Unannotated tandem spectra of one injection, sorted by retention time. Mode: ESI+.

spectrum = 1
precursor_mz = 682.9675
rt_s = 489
| M/Z | Intensity |
| :-: | :-: |
| 103.044 | 32 |
| 117.095 | 100 |
| 175.137 | 71 |
| 205.110 | 37 |
| 233.177 | 33 |
| 389.255 | 45 |
| 419.226 | 29 |
| 593.351 | 34 |
| 651.394 | 34 |
| 656.445 | 35 |

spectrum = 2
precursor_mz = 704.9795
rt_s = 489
| M/Z | Intensity |
| :-: | :-: |
| 103.043 | 42 |
| 117.095 | 91 |
| 157.108 | 33 |
| 175.137 | 49 |
| 233.176 | 46 |
| 405.211 | 40 |
| 579.335 | 42 |
| 637.378 | 47 |
| 678.463 | 47 |
| 701.470 | 100 |

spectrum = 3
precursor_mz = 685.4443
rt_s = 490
| M/Z | Intensity |
| :-: | :-: |
| 117.096 | 5 |
| 157.107 | 2 |
| 175.137 | 4 |
| 233.178 | 2 |
| 389.252 | 2 |
| 419.225 | 2 |
| 477.268 | 3 |
| 535.309 | 2 |
| 651.397 | 2 |
| 685.444 | 100 |

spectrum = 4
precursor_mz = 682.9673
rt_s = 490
| M/Z | Intensity |
| :-: | :-: |
| 103.044 | 42 |
| 117.095 | 100 |
| 175.137 | 63 |
| 233.177 | 37 |
| 361.185 | 30 |
| 477.269 | 32 |
| 535.308 | 28 |
| 651.392 | 35 |
| 656.445 | 30 |
| 679.457 | 52 |

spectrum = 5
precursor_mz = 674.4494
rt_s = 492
| M/Z | Intensity |
| :-: | :-: |
| 117.095 | 85 |
| 175.137 | 77 |
| 233.178 | 32 |
| 419.222 | 37 |
| 535.304 | 30 |
| 593.356 | 32 |
| 651.393 | 37 |
| 671.421 | 100 |
| 671.926 | 58 |
| 672.423 | 39 |

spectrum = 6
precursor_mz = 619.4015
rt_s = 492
| M/Z | Intensity |
| :-: | :-: |
| 117.095 | 8 |
| 131.074 | 9 |
| 175.136 | 7 |
| 403.226 | 5 |
| 505.336 | 6 |
| 583.393 | 37 |
| 583.897 | 32 |
| 584.394 | 9 |
| 584.900 | 6 |
| 619.404 | 100 |

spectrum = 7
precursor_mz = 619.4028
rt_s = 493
| M/Z | Intensity |
| :-: | :-: |
| 117.095 | 8 |
| 131.074 | 11 |
| 175.136 | 4 |
| 337.237 | 11 |
| 583.392 | 33 |
| 583.896 | 25 |
| 584.395 | 12 |
| 584.902 | 4 |
| 617.433 | 5 |
| 619.404 | 100 |

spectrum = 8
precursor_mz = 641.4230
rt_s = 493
| M/Z | Intensity |
| :-: | :-: |
| 117.059 | 3 |
| 117.096 | 4 |
| 175.136 | 3 |
| 233.175 | 3 |
| 331.209 | 3 |
| 581.379 | 4 |
| 581.716 | 3 |
| 582.055 | 3 |
| 612.405 | 4 |
| 641.417 | 100 |

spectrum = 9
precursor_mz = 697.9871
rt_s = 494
| M/Z | Intensity |
| :-: | :-: |
| 115.081 | 26 |
| 117.095 | 42 |
| 131.073 | 25 |
| 133.090 | 24 |
| 175.138 | 27 |
| 663.429 | 22 |
| 681.436 | 22 |
| 694.440 | 23 |
| 695.423 | 19 |
| 696.438 | 100 |

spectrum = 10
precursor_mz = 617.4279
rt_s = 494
| M/Z | Intensity |
| :-: | :-: |
| 117.095 | 17 |
| 131.074 | 33 |
| 175.135 | 24 |
| 337.237 | 14 |
| 557.042 | 18 |
| 583.397 | 100 |
| 583.894 | 63 |
| 584.396 | 24 |
| 614.420 | 12 |
| 615.444 | 13 |

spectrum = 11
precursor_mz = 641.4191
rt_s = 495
| M/Z | Intensity |
| :-: | :-: |
| 117.096 | 4 |
| 175.137 | 4 |
| 313.205 | 2 |
| 389.254 | 3 |
| 447.257 | 2 |
| 447.294 | 2 |
| 505.300 | 2 |
| 612.423 | 4 |
| 612.918 | 4 |
| 641.419 | 100 |

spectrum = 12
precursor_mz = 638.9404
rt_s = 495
| M/Z | Intensity |
| :-: | :-: |
| 117.058 | 44 |
| 117.096 | 100 |
| 175.137 | 75 |
| 233.178 | 64 |
| 447.263 | 64 |
| 563.344 | 49 |
| 581.385 | 52 |
| 612.420 | 53 |
| 612.917 | 43 |
| 635.431 | 53 |

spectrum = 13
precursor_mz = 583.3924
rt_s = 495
| M/Z | Intensity |
| :-: | :-: |
| 117.096 | 5 |
| 175.137 | 6 |
| 331.212 | 6 |
| 371.242 | 7 |
| 389.252 | 10 |
| 447.293 | 8 |
| 505.337 | 5 |
| 542.337 | 4 |
| 580.369 | 4 |
| 583.394 | 100 |

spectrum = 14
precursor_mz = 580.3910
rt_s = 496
| M/Z | Intensity |
| :-: | :-: |
| 117.094 | 96 |
| 133.090 | 37 |
| 175.138 | 46 |
| 233.177 | 34 |
| 313.201 | 54 |
| 331.207 | 38 |
| 389.255 | 69 |
| 447.294 | 100 |
| 505.337 | 62 |
| 577.365 | 40 |

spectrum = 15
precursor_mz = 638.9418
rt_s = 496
| M/Z | Intensity |
| :-: | :-: |
| 117.058 | 59 |
| 117.095 | 100 |
| 175.136 | 70 |
| 389.220 | 51 |
| 447.261 | 51 |
| 505.300 | 68 |
| 612.417 | 57 |
| 612.921 | 76 |
| 621.388 | 53 |
| 635.425 | 56 |

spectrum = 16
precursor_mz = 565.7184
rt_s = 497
| M/Z | Intensity |
| :-: | :-: |
| 117.096 | 67 |
| 133.091 | 56 |
| 175.134 | 54 |
| 313.203 | 100 |
| 371.244 | 58 |
| 389.252 | 85 |
| 447.297 | 63 |
| 505.334 | 68 |
| 553.319 | 75 |
| 563.379 | 83 |

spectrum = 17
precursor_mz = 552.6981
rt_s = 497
| M/Z | Intensity |
| :-: | :-: |
| 117.095 | 15 |
| 175.137 | 10 |
| 233.179 | 8 |
| 313.203 | 10 |
| 382.230 | 6 |
| 389.254 | 8 |
| 447.303 | 10 |
| 485.359 | 16 |
| 550.682 | 11 |
| 552.695 | 100 |

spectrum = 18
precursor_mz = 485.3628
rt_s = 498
| M/Z | Intensity |
| :-: | :-: |
| 483.380 | 7 |
| 485.361 | 100 |

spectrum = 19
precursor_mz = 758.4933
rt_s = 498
| M/Z | Intensity |
| :-: | :-: |
| 117.096 | 8 |
| 157.109 | 3 |
| 175.138 | 4 |
| 186.129 | 3 |
| 233.177 | 3 |
| 389.254 | 3 |
| 565.325 | 2 |
| 681.402 | 3 |
| 739.447 | 2 |
| 758.493 | 100 |

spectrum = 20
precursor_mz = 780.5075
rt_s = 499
| M/Z | Intensity |
| :-: | :-: |
| 117.095 | 6 |
| 157.126 | 3 |
| 175.138 | 7 |
| 186.128 | 4 |
| 233.178 | 5 |
| 389.252 | 4 |
| 447.301 | 4 |
| 667.390 | 3 |
| 778.863 | 3 |
| 780.507 | 100 |

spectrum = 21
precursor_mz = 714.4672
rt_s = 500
| M/Z | Intensity |
| :-: | :-: |
| 117.095 | 5 |
| 175.137 | 4 |
| 361.184 | 2 |
| 389.252 | 3 |
| 419.224 | 3 |
| 535.307 | 2 |
| 593.354 | 2 |
| 651.395 | 2 |
| 709.438 | 3 |
| 714.466 | 100 |

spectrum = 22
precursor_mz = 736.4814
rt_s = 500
| M/Z | Intensity |
| :-: | :-: |
| 117.096 | 6 |
| 157.108 | 2 |
| 175.136 | 4 |
| 186.129 | 2 |
| 233.177 | 2 |
| 389.251 | 3 |
| 405.211 | 2 |
| 579.336 | 2 |
| 695.419 | 3 |
| 736.479 | 100 |

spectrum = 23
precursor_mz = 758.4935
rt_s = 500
| M/Z | Intensity |
| :-: | :-: |
| 115.080 | 4 |
| 117.095 | 9 |
| 175.138 | 4 |
| 186.128 | 5 |
| 233.178 | 3 |
| 389.255 | 3 |
| 391.197 | 4 |
| 447.292 | 3 |
| 681.406 | 3 |
| 758.491 | 100 |

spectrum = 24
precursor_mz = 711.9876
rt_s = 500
| M/Z | Intensity |
| :-: | :-: |
| 117.096 | 100 |
| 157.109 | 36 |
| 175.137 | 71 |
| 233.178 | 47 |
| 361.185 | 31 |
| 389.251 | 31 |
| 447.295 | 35 |
| 593.354 | 35 |
| 651.391 | 33 |
| 709.440 | 51 |

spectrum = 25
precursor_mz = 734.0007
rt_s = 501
| M/Z | Intensity |
| :-: | :-: |
| 87.049 | 29 |
| 99.085 | 32 |
| 115.080 | 38 |
| 117.095 | 72 |
| 175.137 | 100 |
| 186.127 | 45 |
| 233.179 | 43 |
| 389.254 | 33 |
| 730.490 | 75 |
| 730.995 | 31 |

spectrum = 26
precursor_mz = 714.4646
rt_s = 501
| M/Z | Intensity |
| :-: | :-: |
| 103.044 | 3 |
| 117.096 | 5 |
| 157.109 | 2 |
| 175.137 | 4 |
| 389.251 | 3 |
| 419.228 | 3 |
| 593.352 | 3 |
| 651.392 | 3 |
| 709.434 | 2 |
| 714.466 | 100 |

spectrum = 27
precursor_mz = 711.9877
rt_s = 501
| M/Z | Intensity |
| :-: | :-: |
| 117.095 | 100 |
| 157.126 | 40 |
| 175.137 | 83 |
| 186.128 | 43 |
| 389.254 | 44 |
| 505.336 | 43 |
| 593.354 | 48 |
| 651.393 | 48 |
| 708.472 | 61 |
| 709.434 | 56 |

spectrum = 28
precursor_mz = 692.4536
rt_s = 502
| M/Z | Intensity |
| :-: | :-: |
| 117.095 | 6 |
| 175.137 | 4 |
| 233.177 | 3 |
| 375.200 | 3 |
| 389.254 | 3 |
| 433.245 | 2 |
| 549.325 | 2 |
| 607.367 | 3 |
| 665.411 | 3 |
| 692.452 | 100 |

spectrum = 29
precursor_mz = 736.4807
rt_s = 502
| M/Z | Intensity |
| :-: | :-: |
| 117.095 | 8 |
| 157.107 | 3 |
| 175.138 | 6 |
| 233.179 | 4 |
| 389.252 | 5 |
| 405.214 | 4 |
| 447.297 | 3 |
| 521.296 | 4 |
| 637.377 | 3 |
| 736.480 | 100 |

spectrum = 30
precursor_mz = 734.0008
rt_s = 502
| M/Z | Intensity |
| :-: | :-: |
| 115.080 | 13 |
| 117.095 | 38 |
| 157.126 | 15 |
| 175.137 | 31 |
| 233.180 | 11 |
| 389.253 | 14 |
| 729.986 | 17 |
| 730.490 | 100 |
| 730.994 | 36 |
| 731.493 | 11 |

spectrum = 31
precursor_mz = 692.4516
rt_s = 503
| M/Z | Intensity |
| :-: | :-: |
| 103.043 | 2 |
| 117.096 | 6 |
| 175.138 | 3 |
| 186.128 | 3 |
| 375.201 | 2 |
| 389.249 | 3 |
| 433.243 | 3 |
| 549.326 | 2 |
| 663.444 | 2 |
| 692.453 | 100 |

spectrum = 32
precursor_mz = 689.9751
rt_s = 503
| M/Z | Intensity |
| :-: | :-: |
| 103.044 | 40 |
| 117.096 | 100 |
| 175.137 | 63 |
| 233.179 | 39 |
| 375.200 | 31 |
| 389.256 | 45 |
| 433.241 | 34 |
| 447.296 | 32 |
| 491.283 | 34 |
| 665.407 | 36 |

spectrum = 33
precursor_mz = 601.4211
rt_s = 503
| M/Z | Intensity |
| :-: | :-: |
| 117.095 | 100 |
| 175.137 | 49 |
| 313.199 | 43 |
| 331.211 | 65 |
| 389.250 | 85 |
| 447.295 | 98 |
| 505.334 | 67 |
| 506.339 | 34 |
| 563.376 | 69 |
| 599.689 | 37 |

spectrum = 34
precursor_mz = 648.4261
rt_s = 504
| M/Z | Intensity |
| :-: | :-: |
| 175.138 | 9 |
| 586.390 | 10 |
| 586.725 | 10 |
| 612.416 | 37 |
| 612.916 | 23 |
| 613.422 | 11 |
| 645.415 | 13 |
| 645.466 | 9 |
| 645.750 | 13 |
| 648.425 | 100 |

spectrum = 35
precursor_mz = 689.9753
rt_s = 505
| M/Z | Intensity |
| :-: | :-: |
| 117.096 | 100 |
| 175.137 | 95 |
| 233.178 | 39 |
| 375.200 | 42 |
| 447.299 | 39 |
| 549.327 | 37 |
| 663.452 | 38 |
| 665.406 | 42 |
| 686.461 | 65 |
| 686.971 | 50 |

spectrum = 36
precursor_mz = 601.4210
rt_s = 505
| M/Z | Intensity |
| :-: | :-: |
| 117.096 | 100 |
| 133.089 | 27 |
| 175.136 | 59 |
| 313.200 | 27 |
| 331.212 | 36 |
| 371.242 | 35 |
| 389.253 | 69 |
| 447.293 | 66 |
| 505.337 | 71 |
| 563.377 | 57 |

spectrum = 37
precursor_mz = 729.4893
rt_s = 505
| M/Z | Intensity |
| :-: | :-: |
| 117.095 | 8 |
| 131.075 | 3 |
| 157.109 | 3 |
| 157.127 | 4 |
| 175.139 | 7 |
| 186.127 | 3 |
| 233.180 | 3 |
| 389.252 | 4 |
| 447.293 | 3 |
| 729.491 | 100 |

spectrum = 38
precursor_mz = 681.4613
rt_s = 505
| M/Z | Intensity |
| :-: | :-: |
| 99.086 | 26 |
| 103.043 | 28 |
| 117.094 | 46 |
| 157.127 | 19 |
| 175.137 | 22 |
| 233.180 | 19 |
| 678.430 | 33 |
| 678.953 | 24 |
| 679.442 | 92 |
| 679.772 | 100 |

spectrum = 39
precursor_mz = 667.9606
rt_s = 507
| M/Z | Intensity |
| :-: | :-: |
| 117.095 | 58 |
| 157.127 | 35 |
| 175.135 | 51 |
| 389.255 | 38 |
| 447.256 | 28 |
| 641.439 | 47 |
| 664.762 | 75 |
| 665.100 | 100 |
| 665.433 | 59 |
| 665.770 | 29 |

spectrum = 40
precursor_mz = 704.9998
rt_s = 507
| M/Z | Intensity |
| :-: | :-: |
| 99.086 | 35 |
| 115.083 | 32 |
| 117.096 | 78 |
| 131.074 | 44 |
| 133.091 | 36 |
| 157.125 | 34 |
| 175.135 | 46 |
| 233.178 | 32 |
| 670.436 | 44 |
| 703.442 | 100 |

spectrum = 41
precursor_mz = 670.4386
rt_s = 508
| M/Z | Intensity |
| :-: | :-: |
| 117.059 | 4 |
| 117.095 | 4 |
| 175.136 | 3 |
| 233.177 | 3 |
| 389.216 | 3 |
| 447.260 | 4 |
| 447.290 | 3 |
| 505.299 | 3 |
| 641.442 | 4 |
| 670.439 | 100 |

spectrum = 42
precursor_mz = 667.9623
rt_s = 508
| M/Z | Intensity |
| :-: | :-: |
| 117.095 | 41 |
| 175.137 | 24 |
| 505.300 | 17 |
| 641.435 | 22 |
| 641.932 | 19 |
| 664.450 | 20 |
| 664.765 | 64 |
| 665.101 | 100 |
| 665.435 | 58 |
| 665.765 | 26 |

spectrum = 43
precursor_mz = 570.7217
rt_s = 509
| M/Z | Intensity |
| :-: | :-: |
| 117.096 | 93 |
| 133.091 | 59 |
| 175.137 | 54 |
| 313.203 | 64 |
| 389.249 | 95 |
| 447.292 | 100 |
| 469.294 | 49 |
| 505.332 | 85 |
| 567.345 | 97 |
| 568.372 | 51 |

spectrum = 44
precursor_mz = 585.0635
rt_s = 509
| M/Z | Intensity |
| :-: | :-: |
| 117.095 | 100 |
| 175.137 | 47 |
| 313.199 | 45 |
| 389.250 | 52 |
| 433.259 | 38 |
| 447.293 | 65 |
| 462.288 | 48 |
| 505.324 | 37 |
| 553.318 | 56 |
| 583.391 | 49 |

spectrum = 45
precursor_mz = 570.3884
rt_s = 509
| M/Z | Intensity |
| :-: | :-: |
| 117.095 | 100 |
| 175.136 | 76 |
| 371.241 | 59 |
| 389.254 | 90 |
| 393.213 | 67 |
| 447.291 | 84 |
| 505.337 | 73 |
| 509.289 | 67 |
| 563.381 | 52 |
| 567.343 | 67 |

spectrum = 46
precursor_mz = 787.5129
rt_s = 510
| M/Z | Intensity |
| :-: | :-: |
| 99.084 | 3 |
| 117.095 | 8 |
| 175.137 | 8 |
| 186.128 | 5 |
| 389.255 | 3 |
| 447.295 | 3 |
| 507.280 | 3 |
| 681.405 | 4 |
| 739.446 | 4 |
| 787.513 | 100 |

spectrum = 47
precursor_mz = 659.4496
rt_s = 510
| M/Z | Intensity |
| :-: | :-: |
| 117.059 | 46 |
| 117.096 | 100 |
| 133.090 | 38 |
| 157.128 | 47 |
| 175.138 | 81 |
| 447.255 | 49 |
| 447.295 | 43 |
| 505.300 | 49 |
| 505.332 | 34 |
| 621.390 | 36 |

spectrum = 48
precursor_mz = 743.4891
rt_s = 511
| M/Z | Intensity |
| :-: | :-: |
| 117.096 | 6 |
| 175.137 | 4 |
| 186.128 | 3 |
| 233.177 | 3 |
| 389.253 | 3 |
| 447.292 | 4 |
| 593.352 | 3 |
| 651.390 | 3 |
| 709.439 | 4 |
| 743.487 | 100 |

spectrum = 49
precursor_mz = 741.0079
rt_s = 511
| M/Z | Intensity |
| :-: | :-: |
| 99.084 | 41 |
| 117.095 | 96 |
| 157.123 | 51 |
| 175.136 | 100 |
| 233.178 | 49 |
| 361.186 | 37 |
| 389.253 | 43 |
| 447.295 | 40 |
| 709.434 | 38 |
| 737.490 | 38 |

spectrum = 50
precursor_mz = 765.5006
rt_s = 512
| M/Z | Intensity |
| :-: | :-: |
| 117.096 | 6 |
| 175.136 | 6 |
| 186.128 | 4 |
| 233.179 | 3 |
| 389.252 | 4 |
| 447.295 | 4 |
| 505.337 | 3 |
| 637.374 | 3 |
| 695.423 | 4 |
| 765.500 | 100 |

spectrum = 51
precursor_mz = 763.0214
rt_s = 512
| M/Z | Intensity |
| :-: | :-: |
| 117.096 | 100 |
| 157.128 | 41 |
| 175.138 | 71 |
| 233.179 | 49 |
| 389.250 | 31 |
| 447.294 | 27 |
| 463.255 | 32 |
| 753.467 | 31 |
| 759.511 | 68 |
| 760.016 | 41 |

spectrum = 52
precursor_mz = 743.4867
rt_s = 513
| M/Z | Intensity |
| :-: | :-: |
| 117.095 | 5 |
| 175.137 | 4 |
| 186.127 | 3 |
| 389.250 | 4 |
| 447.295 | 4 |
| 477.269 | 3 |
| 535.312 | 3 |
| 593.350 | 3 |
| 709.433 | 3 |
| 743.486 | 100 |

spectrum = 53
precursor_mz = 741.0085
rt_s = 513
| M/Z | Intensity |
| :-: | :-: |
| 117.096 | 100 |
| 157.127 | 35 |
| 175.137 | 82 |
| 233.177 | 43 |
| 419.227 | 30 |
| 447.294 | 37 |
| 505.335 | 32 |
| 535.308 | 33 |
| 593.350 | 37 |
| 737.496 | 56 |

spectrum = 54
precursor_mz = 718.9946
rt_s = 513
| M/Z | Intensity |
| :-: | :-: |
| 103.044 | 51 |
| 117.095 | 100 |
| 157.126 | 42 |
| 175.136 | 82 |
| 389.253 | 45 |
| 433.241 | 53 |
| 447.295 | 52 |
| 491.284 | 45 |
| 665.410 | 55 |
| 715.473 | 44 |

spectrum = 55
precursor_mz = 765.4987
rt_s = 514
| M/Z | Intensity |
| :-: | :-: |
| 103.044 | 4 |
| 117.095 | 12 |
| 175.136 | 7 |
| 186.128 | 4 |
| 233.178 | 4 |
| 389.255 | 4 |
| 405.208 | 3 |
| 447.298 | 6 |
| 637.379 | 4 |
| 765.498 | 100 |

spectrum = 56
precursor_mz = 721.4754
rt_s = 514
| M/Z | Intensity |
| :-: | :-: |
| 117.096 | 8 |
| 175.137 | 4 |
| 233.179 | 3 |
| 389.251 | 4 |
| 433.242 | 3 |
| 447.292 | 3 |
| 491.283 | 3 |
| 607.369 | 3 |
| 665.413 | 3 |
| 721.475 | 100 |

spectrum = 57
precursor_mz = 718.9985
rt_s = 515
| M/Z | Intensity |
| :-: | :-: |
| 117.095 | 100 |
| 157.125 | 43 |
| 175.137 | 96 |
| 186.127 | 43 |
| 389.256 | 48 |
| 433.243 | 44 |
| 447.297 | 47 |
| 505.336 | 41 |
| 607.364 | 50 |
| 665.410 | 45 |

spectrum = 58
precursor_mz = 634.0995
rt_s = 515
| M/Z | Intensity |
| :-: | :-: |
| 117.095 | 100 |
| 133.091 | 40 |
| 175.138 | 63 |
| 313.201 | 34 |
| 331.212 | 30 |
| 389.252 | 86 |
| 447.295 | 75 |
| 505.337 | 69 |
| 563.374 | 36 |
| 621.418 | 42 |

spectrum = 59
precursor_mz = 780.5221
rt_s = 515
| M/Z | Intensity |
| :-: | :-: |
| 117.095 | 10 |
| 133.090 | 5 |
| 157.106 | 4 |
| 175.137 | 9 |
| 186.128 | 4 |
| 389.253 | 5 |
| 447.296 | 6 |
| 609.389 | 5 |
| 778.868 | 6 |
| 780.523 | 100 |

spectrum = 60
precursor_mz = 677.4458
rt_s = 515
| M/Z | Intensity |
| :-: | :-: |
| 117.095 | 13 |
| 447.293 | 7 |
| 620.083 | 8 |
| 641.439 | 33 |
| 641.937 | 26 |
| 642.439 | 14 |
| 674.092 | 9 |
| 674.428 | 16 |
| 674.768 | 12 |
| 677.446 | 100 |

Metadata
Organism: Mus musculus
Mass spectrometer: impact
Study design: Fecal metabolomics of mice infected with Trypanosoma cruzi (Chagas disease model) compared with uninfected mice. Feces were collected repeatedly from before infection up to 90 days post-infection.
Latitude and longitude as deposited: 32.84 N, 117.26 W
Treatment: uninfected control
Health: healthy
Extract: 50% methanol
Material: feces
Time: day 24 post-infection
Infection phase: post
Method: LC-MS C18 positive ESI, maXis Impact
